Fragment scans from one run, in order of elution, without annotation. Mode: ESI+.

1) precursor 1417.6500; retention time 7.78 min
177.0890	650
178.0921	270
183.1005	110
201.1102	974
202.1139	134
255.1572	285
256.1633	115
273.1681	272
377.1955	484
378.1962	249
379.1952	131
401.2132	736
403.2174	134
455.2675	110
473.2659	123
474.2762	110
577.2987	134
601.3192	126
1412.7540	464
1413.7581	854
1414.7609	1000
1415.7567	505

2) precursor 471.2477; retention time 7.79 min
105.0311	313
113.0962	179
121.1004	179
145.1195	209
155.1371	246
158.1058	179
173.1286	179
175.0137	403
177.0887	336
178.0930	313
211.0546	187
216.0387	179
269.2530	299
277.2150	381
295.2234	448
319.1279	739
427.1961	1000
427.3576	194
428.2033	336
429.2119	351
435.3818	351
452.1807	179

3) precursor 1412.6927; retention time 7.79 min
105.0324	119
111.0403	159
177.0891	538
178.0934	152
183.1019	148
201.1097	1000
202.1116	167
255.1564	377
256.1570	93
273.1687	303
377.1943	566
378.2000	206
383.2026	104
401.2131	985
402.2162	237
455.2612	220
473.2685	144
577.2956	328
578.3010	108
601.3155	269
673.3740	146
777.4033	121

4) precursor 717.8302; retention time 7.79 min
105.0307	310
177.0881	1000
201.1084	500
202.1124	310
251.0427	310
273.1683	293
342.2737	224
355.2767	250
366.1356	345
375.2276	224
377.1929	897
378.2001	215
399.1654	328
401.2262	250
420.1845	215
457.1678	224
481.3077	224
500.7514	241
531.3670	285
599.2776	241
715.3886	345
715.8844	310

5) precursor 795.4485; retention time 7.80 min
129.0529	637
177.0873	667
183.1447	621
251.0425	682
393.2203	500
395.2521	909
455.2040	515
455.2301	591
469.2398	1000
484.3788	515
495.2903	545
509.3088	500
523.2889	924
577.3015	788
629.3551	560
669.3398	606
709.4111	849
723.4299	500
774.5168	727
775.5150	697
791.5339	621
793.5385	500

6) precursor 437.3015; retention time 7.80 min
95.0516	210
121.0545	232
140.1123	326
141.1142	253
175.0131	379
177.0880	242
251.0438	1000
254.8878	242
275.2770	210
284.9564	221
297.1111	221
312.2834	358
320.6905	210
323.2340	210
343.2624	242
345.7940	295
357.2033	232
378.0955	221
393.6699	210
417.1172	263
418.8285	263
435.2971	232

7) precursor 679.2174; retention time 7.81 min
251.0443	67
337.1024	638
338.1024	100
365.1330	1000
366.1373	322
367.1399	98

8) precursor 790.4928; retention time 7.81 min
111.0427	702
129.0536	386
201.1078	354
215.1235	312
341.2686	293
415.2265	358
449.2964	163
455.2197	279
471.2631	172
495.2950	298
523.2907	214
559.3804	167
629.3536	284
630.3567	195
687.4429	167
701.4366	270
709.4142	223
755.4941	344
756.4948	326
773.5024	1000
774.5054	293
775.5048	195

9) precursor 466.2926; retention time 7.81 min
105.0316	73
106.0374	73
109.1021	48
112.0899	46
127.1447	59
129.0524	75
149.0205	48
155.1424	48
175.0408	46
177.0889	1000
178.0916	133
255.1875	61
256.1972	73
265.1624	46
327.1743	55
327.2471	103
328.2468	111
403.1822	55
421.3419	73
427.1971	196
428.2018	109
464.3315	77

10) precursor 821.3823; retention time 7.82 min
105.0319	158
111.0413	200
129.0534	86
177.0888	498
178.0917	181
255.1518	97
417.1791	103
495.2542	146
527.2178	146
577.2949	140
578.3001	241
579.3066	113
599.2820	621
600.2808	276
617.2907	1000
618.2943	249
619.3027	91
681.2628	93
800.4294	154
801.4311	93
818.3991	144
819.4003	105

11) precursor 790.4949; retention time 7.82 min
101.0587	287
111.0439	436
129.0523	492
177.0878	282
201.1091	210
215.1233	338
341.2657	615
342.2695	323
415.2306	446
429.2466	503
430.2470	205
469.3046	200
495.2753	200
555.3763	267
573.3942	190
629.3484	503
701.4377	533
702.4526	338
723.4238	221
755.4849	364
773.5017	1000
774.5120	272

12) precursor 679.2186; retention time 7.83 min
177.0898	66
337.1007	521
338.1056	115
365.1334	1000
366.1365	232
367.1376	52
471.2642	49
523.3587	55
677.3301	111
677.4811	43

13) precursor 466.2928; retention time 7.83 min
101.0575	47
105.0305	149
106.0339	50
112.0456	54
129.0529	47
149.0205	54
158.9644	50
175.0131	47
177.0086	54
177.0892	1000
178.0913	85
186.1515	54
191.0882	52
201.1553	57
203.1397	50
256.2004	50
327.2510	144
427.2070	94
449.2878	54
463.3254	64
464.3264	50
464.3600	71

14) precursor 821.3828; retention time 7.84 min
105.0312	271
111.0428	226
137.0942	112
177.0895	708
201.1107	212
255.1580	159
305.0750	112
345.1271	165
377.1937	103
417.1865	102
423.1951	152
477.2447	219
483.2308	99
495.2602	132
577.2963	105
578.3041	169
579.3040	165
599.2800	712
600.2797	315
601.2861	97
617.2922	1000
618.2944	394

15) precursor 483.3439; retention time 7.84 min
112.0856	336
125.0958	437
135.0797	227
141.1105	202
153.0913	176
171.1012	277
173.1076	193
175.0145	479
187.0396	202
189.1081	790
190.1110	176
216.1848	218
225.9659	176
227.1273	1000
239.2289	202
273.0286	185
337.1020	218
435.3669	807
436.3772	277
441.2089	462
445.3519	210
465.3800	269

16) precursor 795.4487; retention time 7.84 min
105.0333	142
111.0411	311
177.0896	311
369.1490	159
377.1921	232
455.2173	218
455.2650	121
470.2374	145
477.2934	138
509.3069	142
523.2877	131
524.2801	138
563.3402	332
564.3553	201
577.2971	1000
578.2845	121
578.3729	121
583.2704	121
669.3455	377
670.3466	315
709.4011	432
793.5595	159

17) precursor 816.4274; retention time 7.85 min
105.0318	279
111.0423	110
123.0427	56
177.0890	490
178.0919	79
183.0989	118
201.1110	114
255.1563	112
265.0790	77
377.1924	207
378.1983	92
405.2387	87
471.2685	148
477.2916	77
577.2982	1000
578.3006	291
579.3056	103
599.2787	155
605.3438	82
617.2906	237
799.4393	370
800.4374	170

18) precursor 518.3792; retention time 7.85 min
100.0711	177
105.0321	333
136.0144	97
139.1092	69
177.0887	949
178.0926	182
208.0750	74
227.1260	695
228.1247	87
245.1364	377
246.1377	72
276.1675	172
313.2719	287
314.2711	113
375.2407	238
377.1923	241
433.1904	74
481.3631	77
483.3653	1000
484.3684	395
485.3702	74
515.3911	182

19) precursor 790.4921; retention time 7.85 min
101.0572	429
111.0425	663
129.0524	488
201.1080	239
215.1244	512
341.2680	683
365.1329	200
415.2305	249
429.2408	361
501.2993	234
555.3929	220
629.3472	400
669.3435	449
687.4287	215
701.4498	200
702.4387	205
755.4871	317
756.4968	220
773.5032	1000
774.5176	386
775.5165	239
788.6084	337

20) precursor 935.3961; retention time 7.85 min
105.0297	608
111.0435	730
119.0493	459
177.0889	676
178.0894	311
183.1070	365
191.1054	581
192.1037	1000
278.9474	311
293.1804	338
337.0998	324
377.1914	581
378.1974	297
391.2130	324
406.2379	432
559.2473	392
561.2675	446
795.5003	446
799.3760	459
931.5103	581
932.4817	676
933.4846	392

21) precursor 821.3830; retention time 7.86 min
105.0313	506
111.0430	235
177.0896	821
178.0908	202
183.0988	144
201.1092	146
255.1574	123
345.1270	130
377.1945	167
399.1744	108
477.2413	143
495.2532	152
577.3012	174
578.2998	214
579.3033	268
599.2810	1000
600.2811	438
617.2919	943
618.2963	280
681.2649	138
800.4356	152
818.4010	119

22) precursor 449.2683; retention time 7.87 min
101.0599	55
104.9414	64
105.0330	221
112.0835	60
123.1171	55
124.0432	71
127.1446	53
129.0494	124
141.1243	117
151.0930	55
163.0764	55
163.1349	55
177.0888	1000
178.0915	122
179.0964	53
254.9734	69
255.1923	66
308.9998	53
327.2518	80
431.3414	80
434.2999	58
447.2990	58

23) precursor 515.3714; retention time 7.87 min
105.0307	431
106.0318	122
136.0127	331
153.0986	75
177.0898	1000
178.0888	219
205.0796	72
214.1113	81
217.9510	72
235.0833	194
245.1366	91
258.1643	75
276.1741	131
277.1736	125
313.2701	112
315.1708	81
337.1018	75
375.2401	172
377.1956	197
378.2075	91
416.3304	119
497.3575	103

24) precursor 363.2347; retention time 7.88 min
99.0785	42
99.1161	44
105.0306	175
106.0347	249
121.0259	84
133.0814	42
137.1277	55
149.0215	1000
150.0235	230
151.0978	53
158.9617	53
163.0733	508
164.0770	644
165.0785	49
167.0323	93
225.0850	74
243.0991	118
255.1828	42
265.1387	127
298.9065	51
321.1099	89
345.1580	49

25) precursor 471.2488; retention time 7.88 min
107.0373	115
113.0960	138
120.0742	121
122.9715	138
145.1217	115
174.0085	121
177.0885	236
193.0194	115
194.0511	121
202.1320	115
213.0733	132
217.1451	201
221.1463	138
239.2319	293
313.2696	322
314.2748	195
331.1548	161
366.1868	132
433.3555	121
439.3359	126
455.3739	1000
456.3789	276

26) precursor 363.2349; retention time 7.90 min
99.1139	68
105.0319	68
106.0346	64
121.0268	41
149.0218	1000
150.0247	106
163.0729	316
164.0775	355
167.0308	137
168.0339	58
243.0951	52
247.1315	53
265.1408	73
337.3226	58

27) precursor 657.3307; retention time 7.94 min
105.0305	667
107.0867	619
123.1171	476
145.0595	500
173.1285	572
177.0879	929
178.0894	929
211.9900	595
215.1249	595
314.2445	667
315.1638	500
345.1952	524
353.1715	500
365.1415	1000
369.2315	500
419.1946	500
481.3990	500
512.2834	500
527.4144	500
597.2175	524
603.4675	548
639.5103	643

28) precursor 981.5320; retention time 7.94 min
111.0461	1000
129.0506	488
239.0550	558
353.7471	744
360.2231	535
377.1952	604
399.2157	604
419.0806	488
509.2655	744
521.2321	488
538.3923	511
637.3265	488
652.4628	628
695.3890	628
709.3776	628
723.3572	558
762.0457	488
860.3950	488
896.5121	604
959.6299	511
977.6227	488
978.6301	721

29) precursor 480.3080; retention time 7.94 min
101.0579	46
105.0320	137
106.0359	44
123.0426	76
129.0553	53
177.0887	1000
178.0923	81
201.1097	87
269.2057	78
270.2103	41
341.2693	108
441.2120	86
442.2158	45
463.3009	82
464.3006	40

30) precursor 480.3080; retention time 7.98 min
105.0315	187
129.0531	50
177.0891	1000
178.0909	142
269.2092	96
341.2655	147

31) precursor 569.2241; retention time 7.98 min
105.0322	277
106.0318	80
111.0405	144
159.0345	69
177.0889	1000
178.0931	155
183.1034	88
201.1109	120
255.1568	80
275.0658	67
341.1291	82
361.0904	157
377.1932	219
379.1004	155
385.1154	127
401.2093	69
439.1613	232
457.1715	101
485.2801	65
551.4507	108
561.1965	174
567.3043	71

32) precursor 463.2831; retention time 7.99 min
105.0322	177
123.0418	46
129.0527	42
177.0891	1000
178.0930	109
341.2671	122

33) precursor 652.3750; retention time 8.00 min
101.0584	58
105.0314	264
111.0418	94
123.0424	59
129.0527	84
177.0890	1000
178.0923	138
201.1097	102
313.2350	649
314.2381	103
377.1947	573
378.1960	117
513.3386	156
514.3438	69
635.3765	140

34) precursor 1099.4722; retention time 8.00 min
105.0322	232
177.0902	1000
178.0896	141
201.1092	219
255.1585	266
377.1929	639
378.1935	193
383.2048	137
577.2997	365
578.3017	168
579.3062	107
705.3391	80
777.4056	305
778.3995	203
779.4214	72
905.4431	74
906.4554	53
923.4694	59
924.4480	70
977.5173	68
978.5137	57
979.5145	68

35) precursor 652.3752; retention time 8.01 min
101.0581	59
105.0318	277
111.0417	106
123.0439	68
129.0529	100
177.0891	1000
178.0920	114
201.1102	148
313.2344	511
314.2373	124
329.1569	59
337.0997	73
338.1066	43
377.1927	567
378.1970	106
505.2399	45
513.3373	190
514.3428	54
635.3734	141

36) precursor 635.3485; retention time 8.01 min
101.0571	67
105.0319	199
111.0437	99
112.0470	70
145.1169	73
177.0884	1000
178.0908	132
293.8068	73
313.2339	705
314.2342	152
341.2612	73
377.1934	415
378.1983	172
401.2179	222
505.2366	114
507.2422	73
513.3426	266
514.3500	175
621.3462	79
632.4346	137
633.2603	70
633.4748	70

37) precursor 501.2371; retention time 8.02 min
105.0317	398
141.1071	726
142.1102	186
145.1193	239
163.0713	203
177.0870	1000
177.1222	221
178.0905	363
199.0515	177
211.1368	203
217.1503	195
239.1256	203
291.1547	168
359.2274	177
377.1889	221
465.3640	195
466.3590	159
481.2605	177
484.3608	221
498.3445	159
499.0633	177

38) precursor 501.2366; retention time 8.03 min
105.0306	345
109.0626	203
112.0877	195
121.0982	186
123.0444	177
141.1104	496
143.0836	186
175.0104	177
177.0887	1000
209.1171	168
227.1252	283
277.2067	186
321.2674	212
368.2863	212
377.1950	168
405.3461	257
433.3364	142
476.4087	168
498.3404	177
499.4057	186

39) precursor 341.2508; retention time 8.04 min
105.0320	442
106.0339	137
123.0466	70
141.1614	84
163.0736	1000
164.0804	197
177.0879	98
205.1138	77
271.0905	84
301.2141	67
339.1056	60

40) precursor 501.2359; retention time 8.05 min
105.0332	324
123.0356	309
133.0838	368
141.1112	500
144.9734	309
163.0740	309
175.0251	280
177.0936	1000
225.1210	294
277.2036	280
283.2642	353
292.1703	338
337.1019	294
337.1861	280
364.7012	338
418.1900	309
453.2151	338
459.1451	294
462.1919	412
463.2311	338
483.3657	368
499.3257	397

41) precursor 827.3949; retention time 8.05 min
365.1354	103
485.2853	1000
486.2885	303
487.2885	59
577.2952	43

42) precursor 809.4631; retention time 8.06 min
101.0555	390
111.0427	644
177.0919	508
179.0114	390
193.1578	390
203.0123	407
275.1683	508
281.1433	390
283.2675	424
327.0731	695
337.1021	407
453.2256	407
470.2883	407
485.2801	458
501.2426	424
547.8729	441
577.2990	865
577.3702	508
578.2999	543
683.3601	1000
805.5676	441
807.5621	492

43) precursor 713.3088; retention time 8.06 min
105.0322	421
111.0433	183
175.0089	149
177.0893	1000
178.0912	170
196.9938	153
227.1270	140
269.0477	119
277.1042	132
292.1509	162
337.1012	332
353.0857	149
365.1320	881
366.1377	404
367.1495	132
377.1960	660
378.1975	128
399.1784	200
417.1861	174
486.2906	153
573.1781	128
694.3674	119

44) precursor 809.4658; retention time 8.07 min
105.0331	553
141.1166	294
149.0690	329
177.0880	447
193.0252	282
242.1204	329
301.1962	424
327.0784	294
341.2645	424
451.2292	294
453.2196	518
469.2379	588
470.2494	388
485.3032	318
509.3069	553
537.3012	659
577.2943	659
577.3717	624
683.3544	1000
723.4341	647
795.4260	494
805.5252	412

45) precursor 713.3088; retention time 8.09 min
105.0316	246
111.0418	140
175.0086	163
177.0895	1000
178.0947	129
196.9962	151
229.0659	102
238.0048	106
255.1513	140
291.0822	114
337.1021	322
338.1118	167
339.1051	171
353.3016	99
365.1333	731
366.1368	273
377.1925	432
378.1966	125
399.1757	208
418.1874	102
577.2967	110
709.4788	102

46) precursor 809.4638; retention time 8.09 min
107.0826	413
111.0428	429
130.0553	397
177.0902	619
201.1129	397
255.1155	794
323.1786	794
365.1254	492
430.2508	460
451.2338	524
453.2105	603
469.2353	1000
469.4001	397
509.3051	953
511.3208	397
537.3048	476
577.3584	540
599.2868	397
683.3620	1000
684.3612	556
723.4294	1000
788.5293	683

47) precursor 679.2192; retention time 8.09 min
177.0879	49
253.0658	53
337.1016	672
338.1063	89
365.1334	1000
366.1389	167
677.3227	44

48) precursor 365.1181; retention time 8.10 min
105.0294	130
121.0265	50
149.0214	1000
149.0617	46
150.0244	184
163.0740	52
166.0836	48
167.0355	52
185.1384	56
243.0975	192

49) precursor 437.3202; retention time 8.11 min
109.1031	750
123.1136	1000
124.1185	639
129.0664	1000
149.0909	667
153.0631	667
155.0829	639
157.1015	723
159.1142	611
167.0818	750
172.1280	639
173.1330	695
203.1396	639
211.1485	667
239.1463	806
251.0426	917
255.3196	778
267.2254	639
361.2768	667
399.2416	806
421.3503	667
435.2659	723

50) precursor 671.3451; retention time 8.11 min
97.0997	387
105.0322	580
106.0728	387
155.0656	355
163.0866	387
177.0920	1000
178.0899	371
179.0884	355
329.2092	371
366.1471	419
377.2377	371
383.2092	903
383.2468	403
401.2174	580
449.3229	371
481.3642	435
483.3636	516
487.2973	435
639.4454	919
640.4338	516
655.4199	371
668.4155	564

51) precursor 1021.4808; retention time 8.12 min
105.0337	156
123.0455	154
177.0887	319
201.1094	129
255.1588	122
377.1939	168
423.1967	149
441.2039	117
545.2369	200
599.2865	129
617.2997	108
727.3223	129
778.4047	110
799.3911	1000
800.3953	246
801.3913	172
817.3976	637
818.3998	336
819.4037	161
881.3616	154
882.3669	170
1000.5450	113

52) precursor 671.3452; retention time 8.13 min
123.0414	474
154.0620	316
177.0873	342
213.1098	513
227.1218	960
241.1036	355
277.1471	368
365.1377	342
379.1932	342
383.2045	1000
399.2197	447
401.2141	566
402.2149	487
449.2427	329
449.7485	381
468.3412	329
546.2170	355
639.4426	816
640.4584	342
651.3968	368
657.4510	368
667.4207	408

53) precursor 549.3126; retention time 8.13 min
135.0450	386
175.1355	456
177.0905	369
179.0671	1000
183.0639	351
183.1311	439
184.0713	421
186.0864	439
207.0632	351
221.9492	439
225.0791	369
263.1943	369
275.1681	439
295.1580	421
297.2899	351
315.2979	386
337.1018	421
379.0973	421
391.2239	439
439.3236	491
509.9776	474
532.3708	439

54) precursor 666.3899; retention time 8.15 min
101.0600	84
105.0332	166
111.0416	200
129.0520	75
177.0882	1000
178.0925	119
255.1919	88
292.0781	80
327.2483	554
328.2530	78
365.1322	69
377.1916	502
378.1942	114
406.1492	58
473.2989	56
505.2378	82
505.3050	58
523.2398	95
527.3544	218
528.3524	127
649.3876	172
650.4018	73

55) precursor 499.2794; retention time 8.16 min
105.0318	461
106.0338	192
118.9765	149
140.9842	142
141.1117	319
175.1327	163
177.0887	1000
178.0940	347
221.0939	170
227.1268	263
313.2851	177
319.1255	177
339.3137	184
341.2662	170
345.1284	149
451.3375	255
453.2292	149
465.3517	745
466.3550	305
467.3603	206
479.3419	163
497.2749	156

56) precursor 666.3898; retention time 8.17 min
105.0312	233
105.0697	95
111.0443	168
152.1112	107
177.0084	99
177.0893	1000
178.0921	141
189.1690	107
191.1017	95
202.1121	99
260.9058	95
306.1440	95
327.2489	431
328.2496	198
365.1382	179
366.1334	263
377.1932	683
377.2644	95
505.2401	122
527.3524	179
528.3535	115
649.3829	179

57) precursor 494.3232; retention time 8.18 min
105.0322	130
106.0324	46
123.0430	49
177.0899	1000
178.0909	117
283.2238	64
355.2802	194
451.3401	48
477.3167	66
478.3263	45

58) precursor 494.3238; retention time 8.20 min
105.0315	98
129.0531	55
177.0883	1000
178.0925	127
283.2260	53
355.2833	83
449.3801	52

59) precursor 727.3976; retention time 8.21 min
141.1614	52
223.1422	98
363.2988	104
365.1331	1000
366.1360	222

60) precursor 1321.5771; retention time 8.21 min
105.0320	166
177.0891	756
178.0942	180
201.1107	205
255.1587	230
377.1933	573
378.1992	357
383.2019	94
545.2347	133
578.3019	156
745.3372	170
799.3844	166
800.3896	193
945.4524	120
946.4432	150
999.4983	157
1199.6058	122
1200.6038	143
1316.6782	258
1317.6808	1000
1318.6825	616
1319.6849	412

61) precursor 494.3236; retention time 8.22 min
105.0314	150
123.0420	47
177.0889	1000
178.0921	122
283.2225	102
355.2808	77
356.2867	61
477.3178	42

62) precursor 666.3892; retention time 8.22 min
105.0334	329
115.0539	114
177.0885	1000
178.0941	138
179.0990	98
179.1761	98
201.1078	167
273.1573	102
301.1471	98
327.2527	508
328.2491	333
328.9097	98
365.1322	167
377.1923	496
378.1961	146
395.2064	98
413.2052	150
475.2158	102
523.2537	134
527.3548	195
649.3826	150
651.4598	179

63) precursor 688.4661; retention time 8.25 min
111.0787	118
123.0808	77
123.1127	101
125.0933	323
153.0858	99
171.0963	121
189.1159	115
227.1268	1000
325.1983	90
365.1310	96
397.2211	586
398.2217	142
399.2287	88
415.2308	660
416.2342	233
483.3659	532
484.3666	186
653.4600	562
654.4607	274
671.4618	126
685.3888	482
686.3868	323

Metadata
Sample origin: Homo sapiens
MS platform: maXis
Study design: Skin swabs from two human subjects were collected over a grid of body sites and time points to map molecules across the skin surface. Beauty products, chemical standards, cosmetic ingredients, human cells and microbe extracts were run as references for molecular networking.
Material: skin swab
Dataset: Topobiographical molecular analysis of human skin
